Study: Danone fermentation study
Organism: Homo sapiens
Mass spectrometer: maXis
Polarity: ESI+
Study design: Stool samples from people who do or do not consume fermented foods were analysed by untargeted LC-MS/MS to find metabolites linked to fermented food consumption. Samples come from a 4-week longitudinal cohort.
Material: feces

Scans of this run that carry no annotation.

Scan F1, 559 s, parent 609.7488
-----
(81.029,43)
(87.044,46)
(99.080,30)
(117.088,36)
(157.121,49)
(175.130,27)
(185.115,26)
(186.123,41)
(215.147,35)
(233.172,40)
(244.170,38)
(247.830,62)
(248.165,48)
(267.179,32)
(286.859,36)
(313.198,30)
(344.902,24)
(351.226,35)
(389.249,38)
(409.268,28)
(438.287,24)
(447.297,35)
(467.316,45)
(505.331,50)
(563.373,46)
(606.421,22)
(607.754,22)
(609.748,1000)
-----

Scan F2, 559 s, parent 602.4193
-----
(81.030,666)
(87.045,244)
(108.087,291)
(117.090,1000)
(157.102,382)
(157.122,244)
(175.127,520)
(186.123,644)
(204.151,302)
(233.176,731)
(247.835,407)
(248.168,305)
(267.178,349)
(273.189,498)
(302.203,294)
(313.196,316)
(319.189,927)
(331.209,273)
(365.139,378)
(366.135,247)
(371.236,331)
(380.245,473)
(389.250,505)
(447.287,367)
(467.317,575)
(505.333,596)
(554.372,294)
(563.382,331)
-----

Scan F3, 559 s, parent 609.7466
-----
(81.029,41)
(99.079,28)
(115.075,23)
(117.092,30)
(157.121,15)
(175.131,20)
(186.122,63)
(206.143,16)
(214.140,16)
(228.820,16)
(233.176,38)
(244.168,41)
(247.831,43)
(267.177,54)
(273.186,49)
(286.856,16)
(302.209,16)
(325.218,20)
(342.222,20)
(389.256,31)
(409.263,28)
(409.768,17)
(447.293,51)
(467.308,24)
(505.335,18)
(563.373,40)
(609.747,1000)
-----

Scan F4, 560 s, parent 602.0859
-----
(81.030,938)
(117.090,725)
(157.115,325)
(175.133,633)
(186.121,454)
(214.133,313)
(215.146,704)
(229.151,446)
(233.177,629)
(247.834,1000)
(302.209,446)
(319.187,563)
(342.231,296)
(351.221,504)
(365.138,379)
(371.240,404)
(380.252,425)
(390.258,300)
(409.270,958)
(438.289,384)
(438.788,421)
(447.293,667)
(467.307,450)
(467.807,296)
(496.329,304)
(496.826,308)
(505.338,479)
(563.374,458)
-----

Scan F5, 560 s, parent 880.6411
-----
(87.042,285)
(99.079,203)
(101.093,179)
(108.084,196)
(115.074,365)
(117.089,1000)
(118.093,81)
(157.122,368)
(158.128,86)
(159.140,119)
(166.129,113)
(175.132,986)
(204.152,196)
(224.169,104)
(231.159,89)
(233.175,743)
(234.177,146)
(258.161,85)
(262.196,481)
(291.217,219)
(291.720,81)
(300.217,88)
(320.239,111)
(349.255,208)
(407.302,177)
(541.402,127)
(877.664,94)
(878.621,102)
-----

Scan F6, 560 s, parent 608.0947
-----
(81.029,591)
(99.078,1000)
(117.089,896)
(157.102,360)
(175.136,345)
(186.123,906)
(215.146,340)
(244.164,616)
(247.834,502)
(248.164,434)
(267.180,493)
(286.847,384)
(302.206,493)
(331.208,419)
(344.906,488)
(380.247,458)
(389.247,498)
(409.266,764)
(438.283,424)
(447.292,911)
(505.330,650)
(563.374,394)
(583.386,419)
(602.083,345)
(605.403,404)
(605.474,350)
(606.382,379)
-----

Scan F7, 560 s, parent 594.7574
-----
(81.030,461)
(99.077,152)
(101.100,122)
(108.085,1000)
(117.089,799)
(137.104,314)
(146.113,114)
(157.118,141)
(166.126,423)
(174.939,107)
(175.133,370)
(186.125,393)
(195.149,236)
(195.798,144)
(206.140,174)
(215.149,244)
(224.170,137)
(233.172,224)
(291.215,224)
(310.312,759)
(327.336,162)
(331.224,171)
(389.250,242)
(390.256,166)
(447.294,281)
(505.348,120)
(506.327,142)
(563.363,120)
-----

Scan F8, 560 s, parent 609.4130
-----
(81.030,46)
(99.078,31)
(117.090,57)
(157.104,31)
(175.131,26)
(186.124,58)
(215.144,32)
(233.177,29)
(247.831,53)
(248.162,26)
(267.177,50)
(273.184,30)
(302.210,35)
(305.871,28)
(325.215,20)
(363.915,18)
(371.241,22)
(380.247,20)
(380.745,19)
(389.250,25)
(409.264,20)
(447.289,50)
(467.815,19)
(505.330,36)
(525.355,22)
(563.383,25)
(607.759,27)
(609.414,1000)
-----

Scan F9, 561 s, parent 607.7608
-----
(81.029,485)
(99.080,449)
(117.090,1000)
(157.122,644)
(186.122,495)
(215.144,416)
(233.172,475)
(247.829,555)
(248.165,337)
(267.178,805)
(273.192,416)
(302.206,439)
(306.204,320)
(313.200,409)
(325.214,432)
(331.205,396)
(371.242,284)
(380.744,327)
(389.252,551)
(409.266,518)
(438.294,644)
(447.294,818)
(467.807,396)
(505.337,544)
(563.376,597)
(605.390,465)
(607.757,274)
-----

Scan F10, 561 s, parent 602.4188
-----
(81.029,505)
(99.079,422)
(108.083,237)
(117.089,1000)
(175.132,346)
(186.123,601)
(215.146,387)
(233.176,306)
(244.165,298)
(247.829,703)
(248.161,355)
(267.178,242)
(273.194,410)
(302.211,227)
(305.876,251)
(380.244,414)
(389.250,379)
(390.249,235)
(409.267,375)
(438.285,204)
(447.294,512)
(467.307,427)
(467.810,216)
(496.333,244)
(505.337,375)
(525.856,260)
(563.371,232)
(599.458,199)
-----

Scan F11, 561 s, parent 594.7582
-----
(81.030,264)
(87.043,226)
(99.080,492)
(101.095,219)
(108.086,749)
(115.074,353)
(117.090,1000)
(137.108,633)
(157.121,335)
(166.129,355)
(175.132,733)
(186.122,267)
(195.148,206)
(195.803,355)
(215.148,222)
(224.170,147)
(233.173,640)
(273.186,160)
(279.201,191)
(291.221,140)
(302.203,113)
(310.310,543)
(311.322,145)
(331.210,131)
(367.276,125)
(389.256,263)
(505.336,344)
(506.337,129)
-----

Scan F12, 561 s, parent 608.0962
-----
(81.029,708)
(87.041,385)
(99.079,401)
(115.074,364)
(117.089,664)
(157.123,325)
(175.132,452)
(186.123,831)
(215.144,972)
(233.172,457)
(244.166,689)
(247.826,429)
(248.165,538)
(267.180,743)
(273.186,1000)
(286.862,438)
(287.195,594)
(302.208,420)
(325.215,334)
(331.209,313)
(380.244,675)
(389.247,708)
(409.770,318)
(438.290,464)
(447.292,759)
(496.835,357)
(505.333,550)
(563.375,847)
-----

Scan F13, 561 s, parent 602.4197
-----
(81.031,1000)
(99.081,515)
(101.094,351)
(117.090,738)
(157.098,333)
(157.124,351)
(175.133,677)
(186.128,763)
(215.142,781)
(233.174,631)
(247.831,879)
(267.178,421)
(273.189,478)
(302.205,736)
(331.225,337)
(365.136,408)
(371.238,330)
(380.252,365)
(380.751,383)
(389.254,713)
(409.265,602)
(438.284,542)
(438.794,339)
(447.294,873)
(467.808,392)
(496.329,474)
(505.332,610)
(599.403,460)
-----

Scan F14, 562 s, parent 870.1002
-----
(87.042,459)
(99.076,118)
(101.094,121)
(115.076,64)
(117.090,141)
(175.133,89)
(203.127,148)
(229.141,65)
(233.172,161)
(245.227,61)
(261.169,59)
(262.252,101)
(280.263,79)
(287.184,59)
(692.659,182)
(693.673,86)
(699.487,76)
(710.665,288)
(711.668,193)
(820.551,63)
(849.573,222)
(850.071,195)
(850.573,94)
(867.095,69)
(867.570,64)
(867.624,191)
(868.132,231)
(870.102,1000)
-----

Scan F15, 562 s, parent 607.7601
-----
(81.030,311)
(117.090,901)
(175.130,549)
(186.119,509)
(215.142,236)
(228.815,316)
(244.166,773)
(247.830,406)
(248.161,238)
(267.176,1000)
(273.183,368)
(286.861,493)
(302.203,281)
(305.872,295)
(313.184,236)
(325.220,328)
(344.896,222)
(380.248,363)
(389.253,514)
(438.291,276)
(447.289,642)
(467.307,302)
(496.331,507)
(505.336,554)
(506.338,288)
(545.378,234)
(563.374,606)
(605.415,292)
-----

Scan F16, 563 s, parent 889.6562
-----
(81.029,220)
(99.080,413)
(101.095,450)
(115.074,248)
(117.090,1000)
(157.121,288)
(159.136,213)
(175.133,678)
(186.124,499)
(215.144,488)
(233.174,569)
(244.165,674)
(273.186,768)
(302.207,721)
(331.228,350)
(360.249,226)
(389.253,410)
(447.297,541)
(505.335,535)
(563.379,448)
(621.419,621)
(679.461,529)
(737.501,517)
(738.506,225)
(795.545,423)
(853.582,289)
(887.601,892)
(888.105,934)
-----

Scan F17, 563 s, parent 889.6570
-----
(87.042,256)
(99.079,403)
(101.095,499)
(115.075,291)
(117.090,874)
(157.121,383)
(175.132,771)
(186.122,362)
(215.146,534)
(233.174,418)
(244.166,632)
(273.186,656)
(302.208,593)
(331.228,431)
(360.250,298)
(389.255,354)
(447.294,629)
(505.334,482)
(563.376,556)
(621.419,664)
(679.462,597)
(680.463,295)
(737.500,641)
(738.510,231)
(795.544,405)
(853.586,329)
(887.606,1000)
(888.106,868)
-----

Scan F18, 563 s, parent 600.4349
-----
(81.030,630)
(99.079,621)
(115.076,313)
(117.088,858)
(157.118,308)
(175.133,464)
(186.126,659)
(215.145,668)
(228.821,517)
(233.176,348)
(244.164,315)
(247.830,1000)
(267.177,438)
(273.190,555)
(302.206,403)
(351.725,332)
(365.131,325)
(371.243,517)
(380.245,640)
(380.748,462)
(389.251,789)
(409.263,528)
(438.287,664)
(447.294,798)
(467.308,486)
(496.333,476)
(505.333,675)
(563.385,306)
-----

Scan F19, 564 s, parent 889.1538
-----
(87.043,260)
(99.079,421)
(101.095,586)
(115.074,291)
(117.090,1000)
(157.121,456)
(159.138,233)
(175.132,810)
(186.124,569)
(215.146,682)
(233.173,475)
(244.166,806)
(273.186,742)
(291.215,193)
(302.208,652)
(302.708,199)
(331.229,395)
(360.252,322)
(389.254,378)
(447.295,425)
(505.335,380)
(563.379,447)
(621.419,533)
(679.460,472)
(737.502,448)
(795.544,360)
(853.584,292)
(887.602,869)
-----

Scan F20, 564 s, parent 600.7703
-----
(81.029,561)
(99.078,415)
(117.090,663)
(175.130,320)
(186.124,562)
(215.149,329)
(233.176,326)
(244.167,554)
(247.831,1000)
(248.164,376)
(267.176,721)
(273.186,450)
(302.205,433)
(325.217,357)
(331.232,281)
(380.246,548)
(380.745,331)
(389.250,548)
(409.264,485)
(429.277,302)
(438.291,499)
(447.294,626)
(467.309,562)
(487.329,318)
(496.334,285)
(505.336,474)
(563.372,343)
(598.455,283)
-----

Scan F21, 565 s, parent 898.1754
-----
(81.030,237)
(87.041,168)
(99.079,422)
(115.073,205)
(117.090,400)
(157.123,210)
(175.133,408)
(233.171,258)
(273.187,209)
(291.214,162)
(331.210,201)
(389.251,325)
(447.293,468)
(505.335,781)
(506.339,173)
(563.377,951)
(621.419,1000)
(622.422,345)
(679.462,801)
(680.467,303)
(737.500,848)
(738.506,317)
(795.541,734)
(796.547,285)
(853.584,439)
(854.591,217)
(892.137,237)
(898.177,356)
-----

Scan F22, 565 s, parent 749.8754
-----
(87.042,259)
(99.079,519)
(101.094,190)
(108.084,600)
(115.073,374)
(117.090,1000)
(137.105,340)
(157.121,411)
(166.125,365)
(175.133,571)
(186.124,140)
(195.149,238)
(215.149,207)
(233.175,498)
(244.169,148)
(253.848,143)
(273.188,214)
(291.216,235)
(389.246,143)
(447.294,244)
(448.298,145)
(505.337,161)
(563.374,330)
(621.418,180)
(679.451,198)
(737.500,233)
(747.485,211)
(747.578,161)
-----

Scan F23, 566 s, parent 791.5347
-----
(99.079,142)
(115.078,54)
(117.090,121)
(157.127,96)
(175.135,136)
(206.142,52)
(215.162,38)
(233.174,105)
(244.169,47)
(311.291,42)
(322.214,47)
(350.755,42)
(445.235,57)
(471.356,38)
(734.468,39)
(739.516,72)
(747.495,44)
(764.855,38)
(765.746,43)
(768.526,105)
(777.532,38)
(787.570,76)
(788.551,77)
(788.726,39)
(789.057,201)
(789.337,39)
(789.553,253)
(791.535,1000)
-----

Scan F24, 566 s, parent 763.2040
-----
(81.028,431)
(99.079,506)
(101.069,684)
(101.094,490)
(115.073,585)
(117.089,622)
(157.109,418)
(175.134,391)
(233.170,398)
(305.877,648)
(380.248,438)
(389.250,559)
(409.266,622)
(422.290,355)
(438.286,773)
(438.792,418)
(447.294,905)
(467.305,783)
(496.332,526)
(496.835,562)
(505.333,516)
(554.375,362)
(563.372,460)
(621.417,730)
(679.458,697)
(737.505,1000)
(738.502,451)
(761.563,414)
-----

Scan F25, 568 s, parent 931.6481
-----
(99.078,44)
(117.090,44)
(175.130,40)
(177.101,23)
(244.169,35)
(271.156,22)
(272.164,23)
(389.270,27)
(447.300,23)
(505.326,27)
(563.377,32)
(621.426,28)
(735.494,24)
(844.583,45)
(853.585,68)
(880.604,44)
(880.933,28)
(902.622,29)
(903.129,25)
(903.632,31)
(927.203,22)
(927.714,38)
(927.980,23)
(928.164,27)
(928.659,62)
(929.165,202)
(929.671,217)
(931.646,1000)
-----

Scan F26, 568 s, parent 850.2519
-----
(87.043,178)
(149.044,146)
(167.057,169)
(223.062,297)
(225.042,208)
(266.999,166)
(281.050,227)
(285.012,426)
(287.010,108)
(297.078,178)
(299.061,734)
(300.060,186)
(301.055,149)
(355.067,1000)
(356.070,379)
(357.066,131)
(359.028,210)
(371.100,544)
(372.099,371)
(373.098,180)
(429.088,207)
(445.122,313)
(446.115,227)
(447.115,125)
(807.998,651)
(846.565,133)
(847.594,116)
(848.585,103)
-----

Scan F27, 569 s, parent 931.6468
-----
(87.044,24)
(117.090,41)
(175.134,22)
(186.127,13)
(215.157,12)
(233.175,17)
(273.187,16)
(389.260,12)
(447.290,23)
(505.328,19)
(563.378,30)
(621.422,26)
(622.415,12)
(679.462,16)
(680.464,17)
(737.495,19)
(738.518,15)
(795.553,16)
(796.545,19)
(853.591,16)
(911.630,22)
(927.696,18)
(928.147,18)
(928.189,16)
(928.658,32)
(929.167,244)
(929.666,197)
(931.646,1000)
-----

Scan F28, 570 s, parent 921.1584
-----
(99.079,215)
(101.095,188)
(115.074,248)
(117.090,705)
(159.138,215)
(175.133,479)
(186.123,166)
(215.143,327)
(233.176,313)
(244.167,367)
(247.930,246)
(273.185,283)
(302.209,310)
(389.248,189)
(545.954,166)
(565.960,313)
(621.416,187)
(657.970,170)
(677.974,726)
(679.460,222)
(737.500,254)
(789.992,1000)
(795.540,221)
(853.584,175)
(916.623,193)
(917.122,401)
(917.631,250)
(918.130,164)
-----

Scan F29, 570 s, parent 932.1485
-----
(115.074,15)
(117.089,17)
(175.130,19)
(186.123,16)
(215.142,10)
(233.174,12)
(331.223,11)
(389.251,14)
(447.291,19)
(505.335,12)
(563.376,23)
(621.414,24)
(679.461,11)
(680.465,13)
(737.501,26)
(795.544,21)
(853.587,14)
(880.951,10)
(911.614,10)
(920.645,10)
(921.154,8)
(928.163,17)
(928.652,22)
(929.170,193)
(929.668,209)
(930.171,124)
(930.510,9)
(932.149,1000)
-----

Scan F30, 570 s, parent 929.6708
-----
(81.068,65)
(99.078,144)
(115.075,110)
(117.089,252)
(175.131,253)
(233.172,107)
(291.223,71)
(389.246,75)
(447.292,182)
(503.311,66)
(505.331,249)
(563.377,192)
(564.377,84)
(621.422,219)
(677.443,74)
(679.460,315)
(680.457,105)
(737.507,160)
(738.516,160)
(795.551,223)
(853.602,158)
(854.589,129)
(911.628,105)
(912.620,72)
(926.711,133)
(927.195,145)
(928.151,84)
(929.672,1000)
-----

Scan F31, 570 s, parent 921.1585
-----
(99.078,310)
(117.090,1000)
(157.119,302)
(175.132,502)
(215.144,241)
(233.174,340)
(244.167,287)
(273.186,406)
(302.207,394)
(319.933,240)
(321.930,214)
(453.948,258)
(505.333,214)
(563.378,220)
(565.963,220)
(621.420,289)
(677.974,659)
(679.466,376)
(737.501,319)
(789.989,936)
(790.995,200)
(795.544,291)
(853.586,320)
(911.622,291)
(916.621,287)
(917.120,635)
(917.629,432)
(918.124,208)
-----

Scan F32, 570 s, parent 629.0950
-----
(81.030,34)
(117.091,72)
(157.104,27)
(175.127,34)
(215.146,41)
(244.170,30)
(247.832,24)
(267.174,29)
(273.187,31)
(286.851,27)
(325.223,27)
(331.211,22)
(371.242,20)
(409.260,35)
(438.283,38)
(447.292,70)
(448.297,24)
(467.318,21)
(503.319,28)
(505.334,55)
(563.373,27)
(621.429,35)
(627.414,20)
(627.454,33)
(629.095,1000)
-----

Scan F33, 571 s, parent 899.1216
-----
(87.043,772)
(88.047,104)
(99.078,148)
(115.075,88)
(117.090,140)
(203.126,81)
(215.142,64)
(233.179,132)
(255.152,84)
(273.181,87)
(533.325,67)
(621.419,73)
(679.471,135)
(737.505,88)
(747.498,71)
(763.491,68)
(795.546,79)
(823.545,81)
(855.576,76)
(878.600,236)
(879.094,276)
(879.597,111)
(895.116,87)
(895.580,89)
(896.287,64)
(896.656,119)
(897.149,256)
(899.120,1000)
-----

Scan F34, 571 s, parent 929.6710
-----
(81.030,46)
(99.078,97)
(117.090,185)
(175.133,118)
(331.223,64)
(389.253,129)
(418.291,47)
(445.280,52)
(447.293,139)
(448.289,46)
(505.335,149)
(563.375,180)
(564.375,49)
(621.418,247)
(622.412,72)
(679.460,167)
(680.465,85)
(737.500,212)
(738.512,58)
(795.545,120)
(853.587,128)
(854.590,57)
(911.625,65)
(920.660,54)
(926.685,46)
(927.190,103)
(927.686,59)
(929.673,1000)
-----

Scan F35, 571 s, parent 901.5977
-----
(81.030,28)
(87.043,183)
(99.080,27)
(101.094,20)
(117.090,49)
(145.081,17)
(157.120,22)
(175.127,32)
(200.119,33)
(203.129,36)
(287.192,18)
(417.242,17)
(475.282,22)
(533.323,16)
(587.553,32)
(621.405,20)
(622.416,16)
(850.067,17)
(855.597,19)
(878.598,98)
(879.102,92)
(879.596,45)
(897.658,32)
(899.124,317)
(899.272,16)
(899.527,22)
(899.624,340)
(901.602,1000)
-----

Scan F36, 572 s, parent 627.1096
-----
(81.030,347)
(99.079,341)
(115.073,339)
(117.089,718)
(175.132,457)
(186.123,557)
(215.142,274)
(233.170,441)
(244.167,304)
(247.830,736)
(248.161,296)
(267.178,780)
(302.207,729)
(305.874,814)
(306.207,597)
(331.207,277)
(389.253,1000)
(429.297,271)
(438.296,476)
(447.291,659)
(467.312,296)
(487.319,323)
(505.328,602)
(545.368,317)
(563.380,648)
(621.419,626)
(621.767,309)
(627.108,309)
-----

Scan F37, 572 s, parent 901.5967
-----
(81.029,30)
(87.042,123)
(99.081,15)
(115.073,20)
(117.089,53)
(145.087,20)
(157.125,15)
(175.134,18)
(203.123,24)
(229.140,30)
(255.158,20)
(287.182,17)
(313.201,18)
(475.291,15)
(476.333,21)
(591.364,18)
(855.584,18)
(878.595,81)
(879.096,58)
(879.598,32)
(880.099,23)
(897.645,30)
(899.027,19)
(899.121,279)
(899.296,20)
(899.627,299)
(899.918,15)
(901.599,1000)
-----

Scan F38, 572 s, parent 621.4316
-----
(81.030,687)
(99.079,359)
(108.086,266)
(117.089,1000)
(175.132,335)
(186.122,461)
(215.142,315)
(228.819,506)
(233.179,368)
(244.165,352)
(247.832,583)
(267.180,432)
(302.211,282)
(380.746,399)
(389.248,568)
(409.266,481)
(438.282,355)
(438.787,279)
(447.297,388)
(467.304,384)
(496.330,497)
(505.340,517)
(603.408,302)
(618.740,514)
(619.080,399)
(619.370,785)
(619.452,381)
(621.428,352)
-----

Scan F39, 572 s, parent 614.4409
-----
(81.029,276)
(87.043,256)
(99.079,234)
(101.095,145)
(108.084,478)
(115.077,211)
(117.090,1000)
(137.108,262)
(166.126,205)
(175.133,670)
(186.126,133)
(195.149,193)
(215.151,128)
(233.173,371)
(234.179,105)
(244.163,174)
(262.196,140)
(273.188,237)
(291.218,179)
(367.258,123)
(447.294,254)
(505.337,268)
(611.387,290)
(611.430,140)
(611.468,156)
(611.895,114)
(612.412,191)
(612.884,114)
-----

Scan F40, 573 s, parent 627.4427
-----
(81.029,505)
(99.079,526)
(101.094,350)
(117.090,1000)
(175.132,342)
(186.123,805)
(215.142,598)
(233.173,444)
(244.166,669)
(247.828,948)
(248.162,349)
(267.178,789)
(273.187,729)
(286.859,380)
(302.207,347)
(305.871,404)
(325.220,570)
(380.242,678)
(389.252,869)
(409.269,334)
(438.289,510)
(447.294,748)
(467.314,361)
(505.333,512)
(563.378,636)
(621.418,447)
(625.502,377)
(627.447,350)
-----

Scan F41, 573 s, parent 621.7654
-----
(81.030,748)
(99.078,332)
(115.073,571)
(117.089,1000)
(175.132,743)
(186.125,442)
(215.147,341)
(233.174,629)
(247.829,953)
(248.165,436)
(267.174,358)
(302.205,464)
(313.196,328)
(331.232,396)
(371.237,318)
(380.247,418)
(389.250,440)
(409.266,579)
(447.289,983)
(448.297,330)
(467.311,367)
(496.331,356)
(505.338,460)
(563.377,400)
(618.745,586)
(619.086,352)
(619.366,489)
(619.412,465)
-----

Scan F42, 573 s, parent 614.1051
-----
(81.031,186)
(87.043,193)
(99.077,230)
(101.094,278)
(108.085,557)
(115.076,402)
(117.089,1000)
(137.105,372)
(157.121,301)
(166.127,325)
(175.132,948)
(176.133,134)
(186.123,278)
(195.147,393)
(195.803,224)
(200.126,123)
(204.154,146)
(215.147,393)
(233.174,525)
(244.160,183)
(291.216,158)
(389.247,292)
(447.289,292)
(505.332,323)
(506.339,117)
(611.383,318)
(611.429,120)
(611.889,416)
-----

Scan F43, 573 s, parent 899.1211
-----
(87.042,531)
(99.079,156)
(101.097,89)
(117.088,82)
(157.115,87)
(175.131,64)
(203.127,137)
(233.166,67)
(287.190,58)
(291.211,60)
(316.207,97)
(341.189,93)
(533.328,59)
(561.361,57)
(850.068,77)
(856.102,76)
(878.604,199)
(879.092,128)
(879.599,138)
(895.073,63)
(895.109,69)
(895.617,81)
(895.697,126)
(896.119,72)
(896.587,75)
(896.642,296)
(897.155,172)
(899.122,1000)
-----

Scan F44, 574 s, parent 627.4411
-----
(81.029,441)
(99.079,438)
(117.091,793)
(157.122,390)
(186.122,388)
(215.145,682)
(233.172,442)
(244.166,507)
(247.827,813)
(267.176,1000)
(273.185,649)
(286.857,314)
(302.208,414)
(305.870,365)
(325.219,383)
(380.245,414)
(389.249,404)
(409.270,420)
(438.287,390)
(447.290,558)
(448.295,322)
(467.306,547)
(496.334,447)
(505.333,608)
(563.374,323)
(621.421,799)
(625.500,355)
(627.448,419)
-----

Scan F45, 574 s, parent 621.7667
-----
(81.030,472)
(99.080,337)
(117.090,1000)
(175.133,332)
(186.123,295)
(215.147,345)
(233.170,265)
(244.164,345)
(247.831,581)
(248.164,380)
(267.175,225)
(273.186,319)
(302.207,348)
(305.871,311)
(313.203,189)
(371.239,210)
(380.247,275)
(389.251,506)
(409.264,546)
(438.288,412)
(447.291,446)
(467.310,319)
(505.335,350)
(563.379,387)
(618.744,292)
(619.082,317)
(619.365,562)
(619.420,625)
-----

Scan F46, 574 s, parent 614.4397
-----
(81.029,454)
(87.043,430)
(99.079,600)
(101.095,222)
(108.085,803)
(115.074,294)
(117.090,1000)
(137.108,695)
(157.119,361)
(166.129,393)
(175.133,650)
(186.123,303)
(195.804,250)
(215.149,775)
(233.174,475)
(244.158,233)
(273.187,238)
(291.218,382)
(331.209,158)
(389.253,447)
(425.320,164)
(447.291,473)
(505.333,326)
(506.333,212)
(563.372,272)
(611.390,278)
(611.471,192)
(612.418,151)
-----

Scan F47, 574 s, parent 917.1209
-----
(87.043,140)
(99.078,278)
(101.094,258)
(115.074,227)
(117.089,526)
(157.121,174)
(159.135,135)
(175.133,419)
(186.122,191)
(215.144,234)
(233.174,325)
(244.166,164)
(273.188,403)
(302.208,283)
(389.249,275)
(447.292,265)
(505.339,272)
(563.376,349)
(621.419,327)
(679.459,398)
(737.504,318)
(789.986,242)
(795.547,322)
(853.583,306)
(911.627,134)
(914.136,141)
(914.649,208)
(917.122,1000)
-----

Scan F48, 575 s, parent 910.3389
-----
(87.058,446)
(99.097,421)
(101.114,142)
(108.105,414)
(115.096,498)
(116.099,112)
(117.112,1000)
(135.129,122)
(137.130,173)
(157.151,222)
(159.165,328)
(166.163,139)
(175.167,773)
(204.191,150)
(215.204,119)
(233.218,910)
(234.224,122)
(262.245,222)
(291.269,470)
(300.280,151)
(302.265,123)
(309.292,109)
(320.301,338)
(349.325,409)
(425.387,147)
(475.375,157)
(737.643,145)
(907.777,118)
-----

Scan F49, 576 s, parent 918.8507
-----
(81.045,260)
(99.098,530)
(101.115,444)
(115.095,377)
(117.112,1000)
(157.150,378)
(175.165,873)
(186.159,421)
(215.184,424)
(233.219,459)
(244.212,616)
(273.239,807)
(302.264,521)
(331.290,423)
(360.319,308)
(389.330,369)
(447.382,406)
(505.432,413)
(563.483,528)
(621.539,589)
(679.592,570)
(680.592,242)
(737.643,557)
(790.142,260)
(795.695,571)
(853.748,389)
(916.796,954)
(917.299,930)
-----

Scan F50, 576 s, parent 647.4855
-----
(174.104,60)
(337.167,1000)
(338.168,116)
(627.518,46)
(644.565,44)
(647.491,497)
-----

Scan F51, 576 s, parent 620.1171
-----
(81.029,623)
(99.078,493)
(117.090,1000)
(157.104,405)
(175.134,708)
(186.123,676)
(215.145,592)
(233.175,691)
(244.166,678)
(247.829,911)
(248.164,293)
(267.176,569)
(273.183,348)
(286.860,314)
(302.209,273)
(331.212,302)
(351.226,320)
(389.251,938)
(409.267,475)
(409.766,418)
(438.289,775)
(447.292,875)
(467.314,480)
(467.814,260)
(487.325,338)
(505.337,506)
(563.374,340)
(617.427,262)
-----
